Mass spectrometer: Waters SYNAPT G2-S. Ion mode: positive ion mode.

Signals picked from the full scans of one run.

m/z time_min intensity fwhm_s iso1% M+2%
273.076 2.12 7.4e2 9 - -
144.102 2.12 7.0e2 17 - -
127.040 2.12 6.8e2 8 - -
193.159 2.12 5.8e2 9 - -
403.195 2.12 5.3e2 5 - -
241.143 2.12 4.6e2 7 - -
211.144 2.14 5.0e3 4 - -
267.121 2.14 2.3e3 12 - -
425.178 2.14 1.9e3 9 - -
209.154 2.14 1.4e3 11 - -
177.128 2.14 5.3e2 9 - -
309.169 2.14 3.9e2 17 - -
275.092 2.14 3.6e2 8 - -
279.170 2.16 3.2e3 8 - -
159.101 2.16 2.0e3 4 - -
155.072 2.16 1.2e3 7 - -
309.131 2.16 1.1e3 23 - -
287.091 2.19 4.4e3 5 - -
277.118 2.19 3.0e3 5 - -
165.128 2.19 2.1e3 6 - -
251.090 2.19 1.4e3 4 - -
280.116 2.19 1.1e3 12 - -
157.101 2.19 4.9e2 9 - -
401.177 2.19 4.6e2 12 - -
239.139 2.20 7.8e3 3 - -
192.102 2.20 6.8e3 3 - -
279.133 2.20 6.3e3 3 - -
592.297 2.20 6.3e3 18 30 -
134.097 2.20 3.1e3 3 - -
355.172 2.20 2.6e3 5 - -
255.134 2.20 2.3e3 5 - -
291.100 2.20 2.1e3 8 - -
245.095 2.20 2.0e3 3 - -
463.255 2.20 1.3e3 13 - -
684.213 2.22 6.2e3 4 32 -
194.190 2.22 5.4e3 3 - -
198.112 2.22 5.3e3 4 - -
165.091 2.22 3.1e3 6 - -
251.139 2.22 2.9e3 5 - -
252.121 2.22 2.6e3 4 - -
